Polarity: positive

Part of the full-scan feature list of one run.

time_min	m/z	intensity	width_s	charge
10.96	186.969	3.0e1	6	-
10.96	558.167	2.5e1	6	-
10.96	559.176	1.7e1	5	-
10.98	201.015	1.6e1	5	-
10.98	112.520	1.5e1	3	-
10.98	520.265	3.4e1	4	-
10.98	117.961	8.9e0	5	-
10.99	130.974	1.9e1	14	-
10.99	143.967	1.8e1	10	-
10.99	115.966	1.4e1	3	-
10.99	307.198	1.0e1	3	-
11.00	128.958	2.8e1	12	-
11.00	158.005	1.1e1	4	-
11.00	101.078	1.1e1	3	-
11.01	139.990	2.7e1	5	-
11.01	113.018	1.3e1	8	-
11.02	506.253	2.1e1	4	-
11.03	278.223	4.8e1	6	-
11.03	139.994	3.1e1	11	-
11.03	469.124	1.2e1	4	-
11.04	184.988	1.8e1	5	-
11.04	102.098	1.3e1	4	-
11.04	300.988	1.1e1	4	-
11.05	494.323	1.7e1	5	-
11.05	112.517	1.4e1	5	-
11.09	111.984	1.3e1	7	-
11.10	113.968	4.5e1	31	-
11.10	635.213	3.6e1	3	-
11.10	596.310	3.2e1	4	-
11.10	335.254	1.8e1	4	-
11.10	535.222	1.1e1	5	-
11.11	561.272	3.4e1	7	-
11.11	241.894	1.3e1	4	-
11.12	580.298	4.7e1	8	-
11.13	452.242	3.7e1	2	-
11.13	240.102	1.1e1	3	-
11.14	111.521	2.2e1	6	-
11.14	259.211	8.7e0	5	-
11.15	139.991	2.7e1	6	-
11.15	633.201	4.3e1	8	-
11.15	619.251	1.7e1	5	-
11.15	338.275	1.1e1	6	-
11.16	542.336	2.1e1	4	-
11.16	130.968	1.6e1	3	-
11.17	100.015	1.0e1	10	-
11.18	596.313	3.0e1	6	-
11.18	636.221	1.6e1	6	-
11.18	101.507	9.1e0	4	-
11.19	241.889	1.5e1	7	-
11.20	487.244	3.7e1	2	-
11.20	184.993	1.9e1	3	-
11.20	453.237	9.1e0	4	-
11.20	452.249	3.8e1	3	-
11.20	165.987	1.2e1	4	-
11.21	261.224	2.6e1	8	-
11.21	112.521	1.4e1	9	-
11.21	597.329	1.0e1	4	-
11.22	139.991	3.1e1	9	-
11.23	497.321	3.5e1	5	-
11.23	128.957	2.3e1	4	-
11.23	581.301	1.5e1	6	1
11.23	355.286	1.4e1	9	-
11.23	535.222	1.2e1	3	-
11.24	110.021	2.8e1	18	-
11.24	113.021	1.8e1	7	-
11.24	524.280	1.8e1	4	-
11.24	111.989	9.1e0	5	-
11.25	633.197	2.5e1	7	-
11.25	111.524	2.0e1	11	-
11.25	115.971	1.7e1	3	-
11.25	701.368	1.6e1	7	-
11.25	241.892	1.2e1	4	-
11.26	560.376	3.4e1	6	-
11.26	184.987	2.4e1	6	-
11.26	140.997	1.6e1	2	-
11.27	112.524	1.3e1	5	-
11.28	527.242	5.1e1	9	-
11.28	506.259	3.4e1	4	-
11.28	532.351	2.6e1	8	-
11.29	259.207	3.4e1	13	-
11.29	558.169	3.2e1	10	-
11.29	508.279	1.6e1	2	-
11.29	443.188	9.1e0	4	-
11.30	489.257	4.4e1	4	-
11.30	565.185	1.0e1	4	-
11.30	1077.468	1.0e1	4	-
11.31	546.368	4.2e1	8	-
11.31	1009.493	2.6e1	4	1
11.31	1011.525	2.3e1	7	-
11.31	637.196	1.3e1	4	-
11.31	141.967	5.5e1	4	-
11.31	471.241	3.7e1	3	-
11.31	983.536	1.8e1	9	-
11.31	112.517	1.4e1	5	-
11.31	300.980	1.3e1	5	-
11.32	507.280	5.5e1	9	-
11.32	982.563	2.6e1	5	-
11.33	115.967	1.8e1	12	-
11.34	460.291	2.8e1	10	-
11.34	984.547	2.3e1	7	1
11.34	260.211	8.5e0	6	-
11.35	494.332	1.3e1	3	-
11.36	128.954	1.9e1	10	-
11.36	338.288	1.3e1	5	-
11.36	497.321	2.6e1	5	-
11.36	534.220	1.6e1	12	-
11.36	602.268	1.0e1	7	-
11.38	561.176	3.5e1	11	-
11.38	110.021	2.7e1	8	-
11.38	596.317	2.3e1	11	-
11.38	288.636	2.1e1	3	-
11.39	542.326	3.5e1	6	-
11.39	229.052	2.4e1	3	-
11.39	1024.578	2.4e1	4	-
11.39	1026.601	1.9e1	5	-
11.39	112.525	1.3e1	6	-
11.39	1080.510	1.1e1	4	-
11.40	998.632	1.5e1	5	-
11.40	540.742	9.1e0	2	-
11.41	635.199	5.1e1	9	-
11.41	412.214	4.1e1	4	-
11.41	527.251	3.3e1	5	-
11.41	145.960	1.4e1	5	-
11.41	1025.604	1.3e1	4	-
11.42	139.997	2.4e1	4	-
11.42	115.970	2.0e1	4	-
11.42	240.104	1.9e1	4	-
11.42	535.223	1.5e1	4	-
11.42	984.566	1.4e1	5	-
11.42	140.999	9.0e0	4	-
11.42	289.138	8.7e0	3	-
11.42	288.631	2.3e1	3	-
11.43	186.968	2.0e1	5	-
11.43	413.214	1.6e1	6	-
11.44	100.014	1.2e1	5	-
11.45	184.991	2.3e1	6	-
11.45	102.098	1.2e1	8	-
11.46	580.292	5.4e1	9	-
11.46	128.959	1.7e1	4	-
11.46	269.182	9.1e0	5	-
11.47	538.298	5.5e1	6	-
11.47	507.280	3.9e1	11	-
11.47	229.049	1.6e1	5	-
11.47	309.222	1.1e1	4	-
11.47	488.248	4.6e1	3	-
11.47	554.195	8.5e0	2	-
11.49	338.280	2.5e1	3	-
11.49	569.244	2.0e1	6	-
11.49	992.617	1.8e1	5	-
11.49	535.240	1.3e1	3	-
11.50	597.310	5.4e1	15	-
11.50	538.309	4.8e1	10	-
11.50	186.959	1.7e1	5	-
11.51	111.524	2.3e1	19	-
11.51	113.018	1.4e1	12	-
11.51	101.074	1.1e1	5	-
11.51	145.965	9.1e0	3	-
11.52	554.272	9.1e0	4	-
11.52	617.260	9.1e0	4	-
11.53	480.309	3.3e1	4	-
11.53	110.023	2.8e1	6	-
11.53	102.093	1.3e1	4	-
11.53	261.225	5.5e1	4	-
11.53	110.020	3.0e1	6	-
11.53	115.970	2.3e1	5	-
11.54	619.264	2.2e1	6	-
11.54	241.196	1.1e1	7	-
11.55	522.024	1.1e1	3	-
11.55	498.312	1.0e1	3	-
11.58	155.000	2.2e1	6	-
11.58	306.280	9.1e0	3	-
11.59	488.251	5.4e1	4	-
11.59	489.264	3.5e1	8	-
11.59	542.326	2.2e1	4	-
11.60	523.300	5.6e1	3	-
11.60	139.991	3.7e1	13	-
11.60	158.967	3.3e1	15	-
11.60	102.096	8.8e0	4	-
11.61	470.246	2.4e1	5	-
11.61	559.181	2.1e1	7	-
11.61	460.275	1.5e1	5	-
11.61	112.521	1.2e1	4	-
11.62	546.367	4.4e1	6	-
11.62	413.221	1.2e1	5	-
11.63	469.132	1.1e1	5	-
11.64	480.304	3.4e1	7	-
11.64	143.964	2.5e1	10	-
11.64	184.993	1.8e1	5	-
11.64	113.020	1.5e1	6	-
11.65	102.092	9.1e0	4	-
11.66	130.969	1.4e1	23	-
11.67	507.274	4.4e1	14	-
11.67	110.020	2.9e1	5	-
11.67	524.277	1.0e1	3	-
11.68	243.881	1.0e1	3	-
11.69	452.243	3.0e1	3	-
11.69	143.960	2.1e1	3	-
11.69	102.099	1.3e1	4	-
11.69	309.209	1.2e1	4	-
11.69	523.285	4.2e1	8	-
11.69	280.245	3.0e1	9	-
11.70	115.971	2.5e1	8	-
11.70	101.074	9.9e0	6	-
11.72	261.225	4.6e1	13	-
11.72	471.256	3.4e1	11	-
11.72	538.303	2.4e1	4	-
11.73	532.346	3.1e1	5	-
11.73	111.521	2.3e1	7	-
11.73	338.283	1.7e1	8	-
11.75	130.971	1.6e1	11	-
11.75	184.989	3.0e1	7	-
11.76	157.999	9.1e0	4	-
11.77	454.305	2.3e1	8	-
11.77	140.998	2.3e1	11	-
11.78	337.277	5.8e1	6	-
11.78	158.965	3.3e1	3	-
11.78	186.960	2.5e1	5	-
11.78	201.007	1.2e1	4	-
11.78	472.255	1.0e1	7	-
11.79	100.512	3.8e1	16	-
11.79	223.988	9.1e0	10	-
11.80	489.154	1.3e1	5	-
11.82	336.270	3.3e1	3	-
11.82	110.021	3.1e1	18	-
11.82	478.301	1.8e1	3	-
11.82	579.286	1.8e1	5	-
11.82	102.091	1.0e1	6	-
11.84	433.241	5.5e1	7	-
11.84	158.007	9.1e0	9	-
11.84	599.446	9.1e0	6	-
11.85	113.969	4.4e1	69	-
11.85	112.517	1.9e1	4	-
11.86	572.445	3.9e1	4	-
11.86	621.429	1.0e1	4	-
11.86	184.992	2.9e1	9	-
11.86	577.387	2.1e1	3	-
11.87	523.291	2.6e1	3	1
11.88	542.434	2.6e1	9	-
11.88	415.235	2.0e1	4	-
11.88	101.078	1.1e1	5	-
11.88	223.994	1.1e1	4	-
11.89	280.244	1.6e1	3	-
11.89	243.889	1.3e1	5	-
11.90	498.396	5.3e1	3	-
11.90	572.441	4.1e1	9	-
11.90	508.301	1.1e1	3	-
11.90	555.425	9.3e0	5	-
11.91	467.364	3.6e1	7	-
11.91	438.389	1.1e1	3	-
11.91	151.097	1.1e1	4	-
11.92	485.401	5.2e1	5	-
11.92	322.299	3.0e1	8	-
11.92	381.339	2.5e1	2	-
11.93	468.388	5.4e1	8	-
11.93	182.977	2.7e1	5	-
11.93	616.459	2.0e1	3	-
11.93	112.523	1.9e1	6	-
11.94	393.328	2.8e1	4	-
11.94	507.277	2.4e1	9	-
11.94	128.955	1.7e1	4	-
11.94	277.220	1.3e1	3	-
11.95	459.339	2.2e1	4	-
11.95	101.071	9.1e0	3	-
11.96	117.965	1.3e1	5	-
11.97	139.992	3.9e1	27	-
11.97	485.392	3.0e1	7	-
11.98	441.365	5.0e1	9	-
11.98	352.310	3.1e1	7	-
11.98	597.307	2.2e1	5	-
11.99	425.370	2.8e1	12	-
11.99	130.972	1.1e1	4	-
12.00	459.334	2.7e1	4	-
12.00	186.970	2.3e1	5	-
12.01	579.293	5.4e1	5	-
12.01	143.962	2.8e1	8	-
12.01	115.970	2.8e1	8	-
12.02	100.511	3.5e1	8	-
12.03	454.397	5.0e1	4	-
12.03	371.286	4.0e1	4	-
12.03	182.968	2.1e1	7	-
12.03	482.406	1.2e1	8	-
12.04	415.305	5.1e1	4	-
12.04	411.361	3.2e1	5	-
12.04	446.329	2.5e1	3	-
12.04	261.234	2.3e1	3	-
12.04	154.998	2.1e1	6	-
12.04	112.970	1.1e1	3	-
12.05	112.519	1.8e1	6	-
12.05	577.404	1.5e1	4	-
12.05	434.242	1.5e1	3	-
12.05	223.993	1.2e1	5	-
12.05	111.984	1.1e1	5	-
12.06	291.256	5.0e1	6	-
12.06	140.999	1.8e1	5	-
12.07	455.304	4.6e1	8	-
12.07	184.995	3.0e1	2	-
12.07	547.397	1.1e1	3	-
12.08	433.241	5.3e1	19	-
12.08	128.952	1.3e1	2	-
12.08	579.296	5.6e1	16	-
12.08	459.334	2.6e1	3	-
12.08	305.272	1.7e1	4	-
12.08	154.968	1.1e1	8	-
12.09	469.406	1.2e1	4	-
12.09	489.157	9.1e0	4	-
12.10	581.326	1.1e1	5	-
12.11	533.378	2.5e1	12	-
12.11	313.910	9.1e0	5	-
12.12	411.367	2.0e1	4	-
12.12	502.366	1.2e1	4	-
12.13	184.988	3.4e1	5	-
12.13	381.347	3.1e1	8	-
12.14	141.003	2.1e1	5	-
12.14	493.310	2.0e1	5	-
12.14	518.327	1.3e1	3	-
12.14	489.168	1.1e1	8	-
12.14	157.000	1.0e1	5	-
12.15	291.260	3.9e1	3	-
12.15	313.243	3.6e1	7	-
12.15	402.307	3.4e1	6	-
12.15	327.258	2.4e1	5	-
12.15	352.311	2.1e1	4	-
12.15	100.015	1.4e1	22	-
12.15	223.989	1.0e1	5	-
12.16	349.304	5.0e1	18	-
12.16	415.220	3.1e1	4	-
12.16	485.389	2.7e1	6	-
12.16	358.274	2.5e1	6	-
12.17	143.962	2.7e1	9	-
12.17	437.356	1.5e1	6	-
12.19	394.350	2.7e1	6	-
12.19	322.300	2.0e1	4	-
12.19	371.280	4.6e1	4	-
12.19	619.291	1.0e1	5	-
12.21	366.330	5.5e1	2	-
12.21	381.353	2.7e1	4	-
12.21	455.303	2.5e1	3	-
12.21	305.282	1.2e1	4	-
12.21	111.982	1.1e1	3	-
12.22	117.964	1.1e1	7	-
12.23	184.995	3.4e1	5	-
12.24	415.229	2.9e1	6	-
12.24	113.019	2.5e1	12	-
12.24	597.312	2.3e1	7	-
12.24	130.970	1.1e1	4	-
12.25	556.452	1.0e1	5	-
12.27	277.188	3.1e1	4	-
12.28	394.355	3.4e1	5	-
12.28	110.022	2.8e1	40	-
12.29	438.374	1.3e1	5	-
12.29	381.352	1.0e1	3	-
12.30	145.957	1.2e1	7	-
12.30	140.959	8.8e0	6	-
12.31	580.296	1.4e1	5	-
12.32	410.363	1.3e1	4	-
12.34	182.966	2.3e1	4	-
12.34	165.992	1.6e1	6	-
12.35	184.989	3.7e1	4	-
12.35	143.964	4.2e1	13	-
12.35	380.343	1.6e1	6	-
12.37	145.952	1.0e1	5	-
12.39	137.968	1.0e1	6	-
12.40	241.895	2.4e1	7	-
12.40	600.469	2.1e1	9	-
12.40	245.889	1.2e1	4	-
12.41	415.224	2.8e1	7	-
12.41	128.955	1.5e1	4	-
12.42	495.383	9.1e0	4	-
12.45	480.313	3.1e1	5	-
12.45	561.411	1.3e1	5	-
12.46	102.129	9.1e0	4	-
12.46	158.965	2.7e1	11	-
12.46	524.365	2.2e1	5	-
12.47	117.968	1.1e1	5	-
12.48	141.985	2.4e1	4	-
12.49	557.445	1.1e1	3	-
12.50	112.521	2.3e1	29	-
12.51	154.979	1.8e1	3	-
12.51	102.094	1.2e1	9	-
12.51	111.979	8.5e0	5	-
12.52	141.000	2.9e1	16	-
12.52	113.021	2.3e1	4	-
12.52	125.971	8.7e0	5	-
12.52	301.143	9.5e0	3	-
12.54	512.423	4.5e1	11	-
12.54	241.893	2.0e1	5	-
12.54	140.961	1.1e1	5	-
12.55	556.439	3.5e1	6	-
12.56	184.991	4.2e1	13	-
12.56	143.967	3.8e1	6	-
12.56	101.512	9.1e0	8	-
12.57	556.451	2.3e1	5	1
12.57	517.367	3.0e1	3	-
12.58	149.030	2.7e1	13	-
12.58	451.374	2.4e1	9	-
12.59	495.392	1.3e1	3	-
12.61	182.969	3.1e1	5	-
12.61	154.973	1.7e1	2	-
12.61	101.076	1.4e1	8	-
12.62	473.349	5.6e1	12	-
